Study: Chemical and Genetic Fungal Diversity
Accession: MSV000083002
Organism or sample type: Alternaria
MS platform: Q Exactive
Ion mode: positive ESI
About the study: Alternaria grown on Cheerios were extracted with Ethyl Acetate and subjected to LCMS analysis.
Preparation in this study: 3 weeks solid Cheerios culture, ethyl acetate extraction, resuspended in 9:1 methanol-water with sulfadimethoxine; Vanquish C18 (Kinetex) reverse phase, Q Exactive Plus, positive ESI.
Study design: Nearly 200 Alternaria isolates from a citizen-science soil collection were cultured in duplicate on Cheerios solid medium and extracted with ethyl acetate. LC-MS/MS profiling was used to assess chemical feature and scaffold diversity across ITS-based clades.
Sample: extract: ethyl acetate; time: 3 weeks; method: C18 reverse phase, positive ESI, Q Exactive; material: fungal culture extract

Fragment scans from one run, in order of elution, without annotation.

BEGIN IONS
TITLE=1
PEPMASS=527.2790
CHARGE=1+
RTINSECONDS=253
151.039 1
365.265 1
508.272 1
509.266 2
527.278 100
END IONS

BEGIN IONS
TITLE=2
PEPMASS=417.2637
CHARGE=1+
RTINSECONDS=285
81.070 83
83.049 53
85.065 41
93.070 100
95.085 91
105.070 46
107.085 87
109.065 43
109.101 51
119.085 65
121.101 72
123.080 48
133.101 77
135.117 40
147.117 42
149.096 40
159.117 50
210.127 75
236.106 42
381.243 64
399.254 67
417.259 74
END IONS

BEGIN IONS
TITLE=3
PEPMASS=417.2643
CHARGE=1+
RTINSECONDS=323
81.070 72
93.070 59
95.085 71
102.055 45
105.070 43
107.085 62
109.065 50
109.101 47
111.080 57
113.096 43
119.085 79
120.065 76
121.101 82
133.101 45
135.044 48
159.117 55
161.132 51
213.163 44
271.205 100
381.241 53
399.252 76
417.270 58
END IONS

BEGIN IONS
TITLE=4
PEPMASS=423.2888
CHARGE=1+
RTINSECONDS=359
69.070 20
71.085 9
81.070 20
83.085 14
84.081 9
93.070 11
95.085 19
107.085 19
109.101 15
119.085 10
121.101 14
123.117 21
133.101 11
135.117 10
173.096 11
189.091 13
214.107 14
231.138 11
239.143 13
281.153 12
405.283 21
423.291 100
END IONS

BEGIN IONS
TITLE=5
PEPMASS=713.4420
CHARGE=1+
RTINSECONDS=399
57.070 1
67.054 1
81.070 1
83.085 1
93.070 1
95.085 2
107.085 1
109.101 1
117.054 1
119.085 1
121.101 1
127.037 1
135.116 1
171.062 1
199.094 1
243.119 1
287.145 1
306.278 1
313.272 1
355.284 1
375.198 1
713.440 100
END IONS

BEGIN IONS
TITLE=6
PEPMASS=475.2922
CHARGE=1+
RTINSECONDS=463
236.089 14
434.266 100
435.269 16
475.292 5
END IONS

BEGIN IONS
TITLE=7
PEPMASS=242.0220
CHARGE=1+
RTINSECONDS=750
89.964 5
93.070 3
113.963 4
115.979 25
131.974 52
133.990 11
149.985 25
159.969 81
171.117 3
173.000 5
176.959 4
177.958 5
177.980 100
200.118 10
200.200 3
200.996 27
218.983 3
END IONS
